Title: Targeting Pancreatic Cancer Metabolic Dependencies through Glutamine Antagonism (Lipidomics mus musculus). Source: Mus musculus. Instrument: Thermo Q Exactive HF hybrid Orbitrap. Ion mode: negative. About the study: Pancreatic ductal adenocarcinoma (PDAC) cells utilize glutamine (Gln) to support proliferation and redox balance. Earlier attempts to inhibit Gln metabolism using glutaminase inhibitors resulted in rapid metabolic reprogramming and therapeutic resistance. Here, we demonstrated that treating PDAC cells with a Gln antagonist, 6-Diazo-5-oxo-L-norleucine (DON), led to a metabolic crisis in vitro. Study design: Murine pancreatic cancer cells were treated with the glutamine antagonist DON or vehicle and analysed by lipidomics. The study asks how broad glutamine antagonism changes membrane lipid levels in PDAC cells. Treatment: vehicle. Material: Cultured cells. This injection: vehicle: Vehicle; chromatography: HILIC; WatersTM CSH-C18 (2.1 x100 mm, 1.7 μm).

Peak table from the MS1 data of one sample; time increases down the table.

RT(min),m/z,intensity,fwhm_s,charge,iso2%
12.70,826.5675,1.8e4,9,1,-
12.70,922.5888,8.5e3,12,-,-
12.72,840.5830,2.8e4,9,1,-
12.72,768.5170,1.4e4,12,1,-
12.72,755.4857,8.7e3,23,1,-
12.72,375.9851,7.2e3,58,-,-
12.78,969.2266,2.4e4,7,1,30
12.78,968.2261,2.1e4,9,-,-
12.78,952.2367,8.0e3,8,1,-
12.78,951.2363,7.4e3,8,-,-
12.78,798.5669,7.2e3,10,1,-
12.80,850.6192,2.4e4,12,1,13
12.80,819.5863,1.4e4,22,-,-
12.80,770.4967,1.3e4,9,1,-
12.80,874.5359,1.2e4,17,-,-
12.80,763.5701,1.1e4,8,1,-
12.80,901.5555,9.3e3,22,1,-
12.80,1048.5714,6.9e3,21,-,-
12.83,899.5845,2.6e4,13,-,-
12.83,804.5176,1.5e4,9,1,-
12.83,708.4983,1.2e4,9,1,-
12.83,967.5717,1.1e4,10,1,-
12.83,952.5524,1.0e4,15,1,-
12.83,870.5494,7.9e3,10,1,-
12.89,801.5862,1.3e4,9,-,-
12.89,723.4983,1.0e4,12,-,-
12.89,799.5509,8.4e3,6,-,-
12.91,761.5350,1.2e4,9,1,-
12.93,772.5511,3.1e4,10,1,-
12.93,874.5941,1.5e4,26,-,-
12.93,760.5510,9.8e3,8,-,-
12.93,781.5017,7.4e3,17,-,-
12.96,774.5671,4.5e4,9,1,12
12.96,875.5669,3.9e4,9,1,13
12.96,796.4680,9.3e3,8,1,-
12.98,820.5124,2.7e4,8,1,-
12.98,902.5161,7.8e3,8,1,-
13.00,829.5810,1.9e4,17,1,-
13.00,992.5837,7.9e3,15,-,-
13.00,796.5508,7.1e3,6,-,-
